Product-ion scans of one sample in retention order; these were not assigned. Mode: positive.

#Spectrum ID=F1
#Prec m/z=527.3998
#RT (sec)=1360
89.0518[35%]
97.0966[36%]
133.0806[62%]
283.1674[37%]
297.3145[28%]
327.1950[92%]
327.9823[24%]
328.2135[19%]
333.1942[37%]
341.3440[100%]
353.2293[24%]
354.8478[26%]
371.2411[46%]
377.2030[22%]
385.3418[35%]
398.8520[18%]
400.3392[22%]
416.2542[22%]
447.3930[22%]
457.4280[24%]
476.3162[21%]
481.2519[21%]
496.8650[18%]
503.2940[81%]
504.2964[59%]
510.3768[33%]
511.3581[26%]
525.3076[24%]
$$$$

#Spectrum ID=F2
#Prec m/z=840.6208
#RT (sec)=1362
102.0881[7%]
121.1080[5%]
124.9927[5%]
184.0702[4%]
262.2652[6%]
297.1228[5%]
313.3202[6%]
321.9462[6%]
415.3740[5%]
452.1556[9%]
460.1574[7%]
536.5970[6%]
565.3124[5%]
600.4690[7%]
666.4018[7%]
718.5043[5%]
722.5286[5%]
728.3641[5%]
773.6620[7%]
782.5665[33%]
783.5690[100%]
783.8650[12%]
784.5746[53%]
785.5756[19%]
786.6002[5%]
797.5978[6%]
799.4615[5%]
805.4524[7%]
$$$$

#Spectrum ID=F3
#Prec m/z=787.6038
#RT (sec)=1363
98.9797[4%]
107.0897[2%]
125.0015[15%]
133.0781[2%]
184.0675[3%]
264.2719[2%]
429.0432[2%]
450.3654[2%]
477.3055[2%]
506.2111[3%]
518.9041[2%]
523.9727[2%]
561.3379[2%]
563.3166[2%]
591.3553[2%]
599.4871[3%]
603.8881[3%]
649.5129[5%]
649.7030[2%]
650.5101[3%]
732.5401[5%]
733.5048[2%]
747.4571[2%]
756.5571[3%]
769.4887[2%]
771.5750[3%]
782.5363[2%]
787.6053[100%]
$$$$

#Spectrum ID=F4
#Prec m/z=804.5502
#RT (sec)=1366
91.0516[4%]
95.0807[3%]
104.1008[8%]
105.0656[4%]
106.0779[5%]
111.1033[2%]
121.0974[5%]
124.9984[4%]
133.1034[2%]
136.8930[3%]
146.9751[6%]
184.0747[5%]
313.2623[2%]
521.5479[2%]
521.7652[2%]
584.5733[2%]
600.5155[3%]
600.6931[2%]
621.4896[9%]
622.4861[7%]
627.5054[3%]
745.4839[10%]
745.7388[3%]
746.4745[19%]
747.5620[3%]
747.7013[2%]
748.4756[2%]
804.5482[100%]
$$$$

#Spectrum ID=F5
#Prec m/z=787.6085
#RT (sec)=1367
98.9876[2%]
99.0732[3%]
105.0623[2%]
107.0713[2%]
121.1057[2%]
124.9963[5%]
184.0714[6%]
264.2696[2%]
283.2710[2%]
337.3322[2%]
409.6534[2%]
458.7671[2%]
465.2783[2%]
488.1274[2%]
552.3180[2%]
638.3713[2%]
649.5200[3%]
650.5168[3%]
668.5668[2%]
671.2220[2%]
682.3735[3%]
732.5347[8%]
733.5419[2%]
754.5375[2%]
771.5717[2%]
772.5424[2%]
783.5393[3%]
787.5990[100%]
$$$$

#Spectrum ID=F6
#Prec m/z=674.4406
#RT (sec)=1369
98.9751[2%]
100.0654[2%]
104.1032[3%]
114.0855[4%]
124.9973[7%]
125.0900[2%]
134.0847[2%]
135.1124[2%]
139.1107[1%]
184.0765[2%]
283.1754[1%]
303.2991[5%]
304.2979[3%]
308.2900[2%]
321.3220[6%]
324.2678[1%]
337.8292[1%]
338.3405[90%]
339.3407[24%]
340.3492[2%]
459.2769[4%]
531.3918[4%]
580.5490[1%]
642.4620[2%]
655.6383[2%]
657.4958[2%]
672.6851[2%]
674.4351[100%]
$$$$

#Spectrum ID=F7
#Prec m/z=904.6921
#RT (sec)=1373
104.1245[84%]
113.0596[60%]
133.0838[87%]
305.6882[33%]
305.9800[60%]
322.0054[100%]
430.1083[57%]
481.3993[33%]
533.5162[10%]
596.2687[17%]
601.5305[43%]
637.2042[33%]
655.9282[30%]
791.6296[38%]
808.9435[14%]
837.5389[38%]
856.4324[43%]
873.5791[38%]
874.4593[46%]
889.4275[13%]
889.6347[51%]
$$$$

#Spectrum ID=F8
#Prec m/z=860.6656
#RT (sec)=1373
97.1047[35%]
104.1022[38%]
134.0886[39%]
263.2782[30%]
265.2786[54%]
282.2621[34%]
312.1989[41%]
342.3327[25%]
416.3063[26%]
443.2893[27%]
453.1672[37%]
481.3533[32%]
505.3183[48%]
520.5168[35%]
538.4771[25%]
543.1630[31%]
550.2819[41%]
632.7462[38%]
667.4658[36%]
670.4903[34%]
680.5483[25%]
726.5719[37%]
752.7298[39%]
778.3132[32%]
844.6409[100%]
845.6323[41%]
846.4733[29%]
860.6761[73%]
$$$$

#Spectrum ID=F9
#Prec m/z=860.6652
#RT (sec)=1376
251.2828[48%]
263.2296[43%]
281.9972[37%]
287.0746[27%]
310.2007[27%]
316.9695[28%]
333.1999[42%]
343.3620[28%]
422.1083[53%]
442.8437[61%]
451.2878[38%]
453.1755[43%]
493.2024[32%]
510.3592[32%]
542.4954[39%]
605.2796[33%]
653.3688[46%]
710.5284[53%]
712.7798[34%]
725.5835[42%]
726.5355[28%]
730.1337[27%]
798.5016[46%]
827.5391[27%]
844.6222[100%]
845.6556[73%]
846.5938[54%]
860.6527[85%]
$$$$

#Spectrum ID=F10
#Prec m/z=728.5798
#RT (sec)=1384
86.0870[2%]
98.9772[3%]
124.9963[10%]
133.0753[2%]
135.1069[2%]
184.0793[4%]
306.2797[3%]
337.2701[32%]
338.2791[4%]
339.2767[3%]
341.3236[4%]
353.2243[2%]
385.3607[4%]
392.2848[16%]
393.2925[4%]
459.2733[6%]
460.2760[3%]
587.5362[8%]
589.5638[2%]
633.4030[3%]
666.4883[3%]
667.4769[2%]
711.5552[34%]
712.5664[11%]
713.5864[3%]
725.5544[13%]
726.5483[11%]
728.5767[100%]
$$$$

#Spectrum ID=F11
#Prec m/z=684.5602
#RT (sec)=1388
105.0685[4%]
117.0801[3%]
133.0835[3%]
185.0730[3%]
283.2692[4%]
298.3267[3%]
309.1888[7%]
327.2041[6%]
341.3374[10%]
353.2375[4%]
371.2367[4%]
385.3606[22%]
412.3295[4%]
415.2531[14%]
416.2581[9%]
432.3559[3%]
439.3893[3%]
544.4446[3%]
586.4101[3%]
623.5159[3%]
649.5177[3%]
666.6857[3%]
667.5319[91%]
667.7429[8%]
668.5444[37%]
669.1279[3%]
669.5364[5%]
684.5568[100%]
$$$$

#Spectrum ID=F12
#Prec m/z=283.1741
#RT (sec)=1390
45.0295[19%]
88.9835[25%]
94.0628[66%]
125.0316[66%]
215.8796[17%]
257.0870[49%]
260.8879[100%]
$$$$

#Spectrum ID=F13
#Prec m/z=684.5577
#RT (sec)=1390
112.0762[4%]
117.0876[4%]
124.9911[4%]
281.2595[4%]
283.1730[7%]
293.2282[4%]
309.1808[8%]
331.2527[4%]
337.2127[4%]
342.3323[8%]
351.2401[3%]
352.2447[4%]
370.2672[4%]
385.3554[7%]
385.4645[4%]
395.0563[4%]
409.3586[5%]
415.2497[19%]
505.3889[4%]
540.4079[4%]
579.4749[7%]
597.0975[4%]
641.1922[4%]
665.4473[4%]
667.5359[57%]
668.5398[30%]
669.5626[9%]
684.5657[100%]
$$$$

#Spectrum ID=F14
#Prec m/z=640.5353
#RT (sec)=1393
133.0760[7%]
134.0856[6%]
297.3227[8%]
309.1766[4%]
310.3192[5%]
327.2047[4%]
333.2986[5%]
341.3389[14%]
354.1080[5%]
371.2219[21%]
372.2210[6%]
385.3577[11%]
386.3635[8%]
429.4016[6%]
430.3901[4%]
453.3698[6%]
492.2357[5%]
514.9227[5%]
535.4559[8%]
556.7363[6%]
605.4915[5%]
620.2565[5%]
623.5044[100%]
623.7251[5%]
624.5103[35%]
625.5222[11%]
637.6652[4%]
640.5312[68%]
$$$$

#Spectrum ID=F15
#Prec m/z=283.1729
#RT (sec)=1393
91.0535[100%]
118.0621[25%]
125.0104[38%]
163.9930[31%]
227.8478[15%]
234.0380[9%]
240.2070[80%]
257.0816[64%]
257.8042[33%]
265.9500[24%]
266.2592[64%]
281.0966[69%]
$$$$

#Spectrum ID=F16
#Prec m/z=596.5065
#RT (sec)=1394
120.0856[7%]
124.9974[23%]
157.1225[7%]
294.2444[4%]
297.3001[4%]
309.1778[8%]
327.1998[47%]
341.3384[22%]
342.3529[11%]
385.3566[12%]
411.2592[5%]
415.2415[4%]
425.3125[4%]
433.3008[6%]
435.2429[5%]
457.3344[5%]
491.4397[15%]
517.3539[4%]
533.5119[7%]
535.2474[5%]
554.2753[5%]
572.0236[7%]
579.4828[100%]
580.4808[41%]
580.7108[4%]
581.4727[5%]
594.3698[23%]
594.5298[4%]
$$$$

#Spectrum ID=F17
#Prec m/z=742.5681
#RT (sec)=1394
95.0805[4%]
104.0997[4%]
120.9618[2%]
124.9982[15%]
131.1119[2%]
133.0849[2%]
184.0731[6%]
262.3279[2%]
294.0920[2%]
313.2777[3%]
364.4224[2%]
394.2346[2%]
428.2152[2%]
475.2855[2%]
545.3322[2%]
598.3150[2%]
599.4969[14%]
600.4924[12%]
600.6716[2%]
602.5954[3%]
603.5240[11%]
604.5248[2%]
649.4611[2%]
703.8285[2%]
723.4742[2%]
739.4968[2%]
740.4910[22%]
742.5664[100%]
$$$$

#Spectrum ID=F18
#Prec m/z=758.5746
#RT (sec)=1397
104.1204[4%]
109.1078[2%]
124.9978[6%]
146.9796[2%]
184.0778[5%]
327.0716[2%]
328.1762[3%]
337.2599[2%]
346.2893[2%]
366.1343[2%]
519.4850[2%]
520.4241[2%]
541.3925[2%]
548.3347[2%]
555.1327[2%]
575.5171[2%]
605.4494[2%]
615.5172[3%]
618.6091[2%]
680.4672[2%]
697.3715[2%]
711.4774[2%]
713.5542[4%]
741.6104[2%]
754.3403[2%]
755.5430[3%]
756.5432[8%]
758.5638[100%]
$$$$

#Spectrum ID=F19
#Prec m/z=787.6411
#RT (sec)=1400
93.0652[4%]
105.0629[4%]
120.9620[3%]
124.9969[13%]
127.0011[2%]
184.0854[14%]
283.9974[4%]
464.2314[4%]
548.3481[4%]
591.3740[2%]
592.3459[3%]
605.5934[2%]
647.4794[2%]
649.5148[9%]
656.3856[3%]
674.5391[2%]
684.3237[2%]
687.4885[3%]
731.4890[6%]
732.5390[4%]
733.5217[4%]
745.4660[2%]
747.4821[3%]
748.5409[3%]
769.4842[2%]
770.5117[3%]
771.1008[2%]
787.6367[100%]
$$$$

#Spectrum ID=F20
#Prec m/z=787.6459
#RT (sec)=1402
105.0721[2%]
125.0024[19%]
164.0065[3%]
184.0775[8%]
251.2083[2%]
313.0890[3%]
341.3064[2%]
399.2300[2%]
431.3843[3%]
478.2956[3%]
490.3351[2%]
519.3372[2%]
533.7479[2%]
548.3430[3%]
624.6065[3%]
649.5014[2%]
670.9875[3%]
714.6602[2%]
731.5062[8%]
732.5295[4%]
744.5973[2%]
770.6441[3%]
771.3804[4%]
771.5627[4%]
773.2712[2%]
784.8298[2%]
785.6118[3%]
787.6413[100%]
$$$$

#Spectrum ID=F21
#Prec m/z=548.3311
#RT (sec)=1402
95.0828[5%]
98.9821[3%]
104.1047[11%]
124.9974[37%]
143.0284[3%]
150.9571[4%]
165.0926[2%]
184.0741[5%]
265.1538[5%]
274.2477[3%]
276.1423[2%]
280.1397[4%]
283.2427[4%]
296.3457[5%]
298.3347[8%]
340.3144[3%]
365.2554[6%]
386.8397[3%]
487.2270[5%]
491.3957[4%]
503.3014[3%]
504.3421[7%]
528.3775[2%]
535.4614[2%]
546.2530[2%]
546.3869[2%]
546.6890[4%]
548.3376[100%]
$$$$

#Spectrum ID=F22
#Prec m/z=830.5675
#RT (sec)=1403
104.1010[13%]
125.0008[13%]
143.0801[8%]
268.0020[9%]
284.0003[7%]
286.0710[14%]
296.2502[12%]
334.1826[10%]
339.2907[8%]
464.3716[7%]
550.5662[7%]
558.2324[8%]
579.0540[7%]
608.2939[12%]
627.5066[13%]
635.4039[9%]
639.3597[7%]
643.4185[9%]
648.5230[16%]
694.5176[8%]
695.8433[9%]
743.6276[8%]
766.6091[10%]
770.3901[9%]
771.5096[10%]
772.4890[21%]
779.4023[7%]
830.5576[100%]
$$$$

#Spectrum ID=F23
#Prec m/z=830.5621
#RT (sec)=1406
111.1084[10%]
265.0121[14%]
283.9962[22%]
446.3059[8%]
483.7458[8%]
550.5387[11%]
594.3703[8%]
595.4775[9%]
626.5056[11%]
627.2789[10%]
647.5362[8%]
648.4722[10%]
649.5078[10%]
650.6586[8%]
678.4649[9%]
681.3950[11%]
695.5068[8%]
732.4456[11%]
735.6792[11%]
737.4631[9%]
742.4935[9%]
764.5325[8%]
772.5830[13%]
773.4953[12%]
776.6918[8%]
795.5002[8%]
815.6467[8%]
830.5560[100%]
$$$$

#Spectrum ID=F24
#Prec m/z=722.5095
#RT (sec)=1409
270.7007[33%]
296.1122[83%]
310.2918[30%]
319.2119[34%]
395.2658[34%]
412.2693[32%]
435.2801[79%]
453.3148[66%]
468.3138[40%]
470.3278[76%]
493.3313[58%]
510.3358[36%]
511.3305[30%]
523.3638[46%]
526.3490[30%]
528.3618[53%]
577.4922[31%]
578.5051[52%]
587.4030[37%]
588.4164[30%]
608.5851[29%]
644.4399[46%]
666.4417[34%]
702.5049[58%]
703.5440[37%]
719.5546[28%]
720.5797[100%]
722.5065[64%]
$$$$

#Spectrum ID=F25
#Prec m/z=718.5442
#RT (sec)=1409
95.0881[5%]
98.9775[8%]
99.0730[3%]
104.1104[5%]
109.1132[3%]
124.9959[8%]
184.0641[4%]
282.2813[5%]
306.2706[4%]
308.2830[3%]
417.2970[3%]
470.3484[4%]
493.3300[5%]
504.3119[4%]
557.3657[4%]
575.5009[100%]
576.5065[58%]
577.5179[87%]
577.7001[8%]
578.5194[60%]
644.4663[6%]
658.5980[3%]
661.4600[5%]
701.4427[6%]
702.4785[7%]
704.4662[5%]
716.5148[24%]
718.5456[53%]
$$$$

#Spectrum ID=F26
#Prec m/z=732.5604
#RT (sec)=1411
87.0403[1%]
104.1055[5%]
121.0988[2%]
124.9960[4%]
184.0708[6%]
185.0798[2%]
277.0936[1%]
284.0056[1%]
311.3062[1%]
337.2773[2%]
383.2999[1%]
392.2752[2%]
476.2997[1%]
547.3237[1%]
548.3425[1%]
572.5192[2%]
601.3046[2%]
623.2090[1%]
644.4011[1%]
674.4269[3%]
712.4486[1%]
713.5568[2%]
714.5900[1%]
715.5432[2%]
729.5748[6%]
730.2929[1%]
730.5728[10%]
732.5547[100%]
$$$$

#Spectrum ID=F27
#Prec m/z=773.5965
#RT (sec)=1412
91.0490[8%]
105.0682[4%]
115.0513[3%]
117.0635[4%]
125.0011[8%]
184.0726[6%]
185.0901[3%]
327.1559[3%]
328.1610[3%]
345.1857[8%]
385.2726[37%]
386.2708[12%]
387.2846[5%]
390.2744[28%]
392.2897[27%]
464.9185[3%]
466.2998[3%]
467.3574[3%]
508.2918[6%]
633.5212[6%]
634.5132[3%]
635.5330[14%]
636.5410[5%]
678.4587[3%]
688.2802[3%]
736.4443[3%]
755.6226[3%]
773.5866[100%]
$$$$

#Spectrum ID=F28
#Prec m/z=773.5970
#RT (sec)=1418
124.9969[7%]
126.9933[4%]
184.0984[3%]
185.0776[3%]
312.3203[4%]
327.1719[5%]
328.1758[3%]
344.1864[8%]
385.2751[11%]
386.2755[10%]
392.2657[5%]
493.8846[4%]
509.2933[4%]
517.3303[3%]
575.9841[4%]
601.4353[3%]
633.5529[4%]
635.5192[6%]
681.9828[3%]
696.5679[4%]
716.5552[3%]
717.4869[3%]
729.6657[4%]
755.6606[3%]
756.5670[6%]
758.5129[3%]
762.2722[3%]
773.5919[100%]
$$$$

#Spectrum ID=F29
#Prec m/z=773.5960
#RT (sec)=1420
91.0515[3%]
104.1038[6%]
105.0691[3%]
125.0029[5%]
137.0997[3%]
184.0716[7%]
312.1342[3%]
314.6610[3%]
344.2386[2%]
346.2004[4%]
357.2041[4%]
385.2752[11%]
386.2652[2%]
390.2875[4%]
392.2818[5%]
436.1023[2%]
554.3863[4%]
613.6341[2%]
633.4984[6%]
635.5173[3%]
637.5221[3%]
642.3273[2%]
672.0921[3%]
715.5161[3%]
740.4925[2%]
742.3896[2%]
757.5409[5%]
773.5882[100%]
$$$$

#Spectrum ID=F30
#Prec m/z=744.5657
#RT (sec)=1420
98.9800[2%]
104.1394[3%]
109.1109[2%]
111.1126[3%]
125.0039[4%]
184.0828[7%]
314.0519[2%]
327.1913[3%]
339.2732[6%]
363.2975[2%]
385.3069[3%]
416.1718[2%]
465.5337[2%]
468.4649[2%]
481.3019[2%]
536.3945[3%]
547.3525[4%]
600.5026[3%]
603.3610[3%]
603.5303[100%]
604.5280[46%]
605.5323[10%]
658.4296[4%]
663.4727[2%]
726.4290[2%]
741.5764[5%]
742.5470[81%]
743.0423[3%]
$$$$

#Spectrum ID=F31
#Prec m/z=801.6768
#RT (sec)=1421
117.0690[32%]
117.1205[31%]
125.0016[37%]
184.0768[57%]
185.0681[29%]
186.0760[27%]
262.1868[52%]
275.1734[38%]
308.3076[36%]
385.2633[73%]
386.2904[44%]
391.2131[27%]
431.1894[27%]
501.1312[39%]
523.2579[24%]
559.8419[35%]
622.4177[25%]
644.3701[30%]
661.4206[26%]
661.5325[33%]
679.4194[27%]
742.5165[28%]
744.6494[24%]
746.4426[31%]
758.5734[53%]
772.5350[35%]
784.5164[30%]
801.6732[100%]
$$$$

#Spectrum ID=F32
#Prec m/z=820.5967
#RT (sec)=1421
104.1003[52%]
124.9993[100%]
127.0138[56%]
131.0827[49%]
184.0797[88%]
185.0663[44%]
326.9668[32%]
478.3549[44%]
504.2608[15%]
510.4759[51%]
550.3193[60%]
580.2788[32%]
630.6271[29%]
639.4875[35%]
648.5099[27%]
655.5741[23%]
719.1062[52%]
760.4810[38%]
764.5980[36%]
770.0593[17%]
804.5716[45%]
805.5474[38%]
808.5609[32%]
811.6746[31%]
811.8383[37%]
813.6745[52%]
814.6724[39%]
816.3985[20%]
$$$$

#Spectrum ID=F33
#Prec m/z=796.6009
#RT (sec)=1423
104.1110[5%]
107.0865[3%]
124.9976[9%]
148.9858[3%]
161.0358[3%]
162.9575[3%]
184.0911[4%]
341.2896[4%]
419.2390[3%]
558.3064[3%]
602.5706[3%]
613.4979[5%]
634.4583[3%]
641.4772[4%]
655.5327[5%]
659.0904[4%]
702.4781[5%]
721.7001[3%]
737.4458[5%]
738.4603[9%]
739.4216[5%]
739.5930[3%]
758.5642[6%]
760.5519[5%]
780.5384[18%]
781.5260[10%]
782.5189[3%]
796.6036[100%]
$$$$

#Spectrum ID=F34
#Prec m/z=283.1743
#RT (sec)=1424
116.0418[98%]
118.0580[98%]
133.0816[21%]
134.0836[86%]
199.8836[12%]
257.0639[100%]
269.0416[72%]
$$$$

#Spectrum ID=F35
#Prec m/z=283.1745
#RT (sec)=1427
91.0559[100%]
105.0366[48%]
114.0098[86%]
257.0729[83%]
$$$$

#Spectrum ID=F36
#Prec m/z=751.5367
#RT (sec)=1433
87.0378[20%]
208.1151[17%]
285.2314[20%]
291.2159[19%]
313.7173[18%]
316.2048[22%]
364.2686[36%]
389.3022[31%]
395.2483[23%]
412.2856[18%]
453.2987[23%]
470.3205[49%]
471.3153[21%]
493.3479[17%]
528.3790[39%]
586.4086[55%]
609.5355[19%]
611.5250[22%]
642.4346[33%]
644.4588[46%]
658.2290[21%]
690.4899[45%]
691.4579[28%]
692.4510[37%]
702.4938[24%]
748.5359[27%]
749.5247[24%]
751.5464[100%]
$$$$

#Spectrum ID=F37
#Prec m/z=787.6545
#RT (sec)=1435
104.1038[18%]
117.0875[4%]
125.0027[10%]
149.1254[6%]
184.0743[18%]
226.8349[6%]
270.7047[9%]
282.2736[5%]
291.2182[4%]
465.3542[6%]
478.3093[11%]
502.3034[4%]
591.3722[3%]
600.1925[4%]
605.5335[4%]
641.4050[5%]
656.4848[5%]
668.4736[4%]
732.5305[3%]
734.5084[6%]
757.5729[4%]
759.5399[4%]
769.6709[4%]
772.5244[6%]
780.8585[7%]
781.5178[5%]
782.5574[4%]
787.6437[100%]
$$$$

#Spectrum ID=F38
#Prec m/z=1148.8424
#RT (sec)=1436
105.1076[1%]
146.9825[5%]
184.0778[3%]
465.2571[2%]
478.3242[2%]
568.4933[1%]
575.4971[11%]
576.5059[2%]
597.4800[29%]
598.4882[13%]
599.4870[3%]
721.4693[24%]
721.6532[3%]
722.4787[12%]
722.7289[1%]
723.4888[2%]
756.5692[1%]
758.5665[73%]
759.5745[32%]
760.5717[10%]
761.5374[1%]
762.5972[1%]
780.5489[100%]
781.1652[2%]
781.5514[45%]
782.5522[15%]
783.5522[3%]
895.0460[1%]
$$$$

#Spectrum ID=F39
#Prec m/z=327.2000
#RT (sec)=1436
114.8443[23%]
268.2523[25%]
283.1754[100%]
283.7226[7%]
296.0382[29%]
$$$$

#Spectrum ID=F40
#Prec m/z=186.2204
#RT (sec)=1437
118.2231[27%]
130.1593[100%]
131.1776[10%]
141.4268[22%]
$$$$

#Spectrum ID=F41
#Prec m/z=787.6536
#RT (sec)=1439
98.9850[8%]
124.9948[21%]
184.0737[29%]
262.2921[9%]
313.9855[4%]
367.3633[4%]
442.3849[7%]
487.9617[8%]
501.2777[6%]
503.3515[5%]
505.3182[5%]
549.3288[5%]
575.5246[7%]
576.5031[5%]
591.4307[9%]
644.4525[5%]
672.5749[7%]
707.4169[8%]
732.9185[5%]
758.5701[6%]
759.5486[4%]
770.6258[7%]
772.5445[5%]
780.5429[7%]
782.5869[5%]
783.5193[5%]
784.3864[6%]
787.6609[100%]
$$$$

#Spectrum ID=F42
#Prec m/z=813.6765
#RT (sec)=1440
98.9815[6%]
102.0984[1%]
104.1077[8%]
124.9985[9%]
184.0736[14%]
185.0752[2%]
285.2113[2%]
350.2398[2%]
371.7645[2%]
377.2389[1%]
391.2921[1%]
503.5057[1%]
505.3880[1%]
540.4241[1%]
586.4485[2%]
612.9441[1%]
614.6733[1%]
622.1033[2%]
628.5144[1%]
644.5247[1%]
757.7913[1%]
758.3422[2%]
758.5651[100%]
759.5740[25%]
760.5214[1%]
780.6333[1%]
795.6744[1%]
813.6671[41%]
$$$$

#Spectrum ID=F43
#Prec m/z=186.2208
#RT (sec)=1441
130.1560[100%]
130.4611[13%]
130.5461[7%]
$$$$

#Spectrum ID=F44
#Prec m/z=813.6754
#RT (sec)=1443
86.0936[1%]
87.0940[1%]
104.0986[2%]
105.1031[1%]
124.9991[9%]
184.0744[9%]
185.0870[1%]
265.3075[2%]
337.2086[1%]
349.2620[1%]
357.7678[1%]
371.7610[2%]
401.2973[2%]
416.3227[2%]
425.0878[2%]
453.2927[1%]
476.3152[1%]
484.2027[1%]
487.6627[1%]
575.4696[1%]
644.4445[2%]
690.4345[1%]
757.5173[2%]
758.5651[100%]
759.5654[21%]
760.5659[4%]
796.6492[3%]
813.6695[30%]
$$$$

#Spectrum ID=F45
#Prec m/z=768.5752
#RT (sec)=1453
98.9746[5%]
101.0549[6%]
104.1101[16%]
105.0991[9%]
117.0934[6%]
131.0766[5%]
165.1010[5%]
283.9903[5%]
298.1128[6%]
342.1666[54%]
343.1721[15%]
482.3058[7%]
586.4974[5%]
598.4630[6%]
625.5121[85%]
626.5311[49%]
627.5239[24%]
628.5295[19%]
629.5423[9%]
657.9644[5%]
684.4683[6%]
708.4526[6%]
721.4610[5%]
755.5607[6%]
758.5646[100%]
759.5752[68%]
760.5752[17%]
766.5532[15%]
$$$$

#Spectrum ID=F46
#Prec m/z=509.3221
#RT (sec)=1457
100.1077[25%]
105.0212[21%]
256.7407[7%]
282.3002[9%]
283.1791[20%]
283.2896[5%]
286.1659[7%]
327.2043[34%]
366.1878[14%]
372.2519[8%]
405.3055[14%]
446.4152[12%]
446.7984[5%]
453.4090[11%]
491.4231[12%]
494.3506[21%]
495.3923[6%]
507.3280[24%]
509.3189[100%]
$$$$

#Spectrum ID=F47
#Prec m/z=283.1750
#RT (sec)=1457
102.9510[74%]
177.0224[100%]
233.1903[61%]
239.1372[39%]
258.8976[50%]
268.0445[84%]
$$$$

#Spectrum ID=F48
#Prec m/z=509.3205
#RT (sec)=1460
133.0955[21%]
164.0410[7%]
250.2579[33%]
253.0492[11%]
284.3254[21%]
327.1968[32%]
331.0134[24%]
331.2258[13%]
365.8395[10%]
370.0347[13%]
373.1044[22%]
412.3065[30%]
429.3452[28%]
481.2547[41%]
491.4339[29%]
492.4044[38%]
494.4196[5%]
495.3750[51%]
496.0510[14%]
507.2585[27%]
507.3999[16%]
509.3157[100%]
$$$$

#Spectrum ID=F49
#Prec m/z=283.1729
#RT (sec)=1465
104.0463[56%]
134.0842[100%]
177.1088[56%]
$$$$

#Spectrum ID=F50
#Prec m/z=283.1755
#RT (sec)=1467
99.0085[78%]
133.0886[69%]
140.0212[69%]
147.0664[62%]
152.0559[100%]
210.1517[73%]
256.1090[80%]
257.1066[73%]
275.0125[51%]
$$$$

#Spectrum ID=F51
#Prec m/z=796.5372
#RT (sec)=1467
117.0847[4%]
288.9732[5%]
305.9687[3%]
365.2918[3%]
368.2443[3%]
486.4381[5%]
510.1792[3%]
592.3532[4%]
607.7679[4%]
616.5235[3%]
655.5541[5%]
656.5581[12%]
657.5728[4%]
687.6772[3%]
702.5296[3%]
710.4437[3%]
737.4440[17%]
738.4650[10%]
739.4641[4%]
740.7422[3%]
743.6740[5%]
758.5631[9%]
759.5764[9%]
765.5142[4%]
780.5496[9%]
781.5436[10%]
792.8152[3%]
796.5322[100%]
$$$$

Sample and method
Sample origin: Homo sapiens
MS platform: micrOTOF-Q II
Sample: extract: acetonitrile-methanol (1:1); clinical group: COVID-19 (SARS-CoV-2), hospitalized; material: blood; method: reverse phase C18, ESI positive, micrOTOF-Q II
Dataset: Randomized clinical trial for the treatment of moderate to severe cases of the disease caused by the new coronavirus-2019 with chloroquine and placebo versus chloroquine and colchicine
Tags: SARS-CoV-2, Covid-19, chloroquine, colchicine, CoronaMassKB
Repository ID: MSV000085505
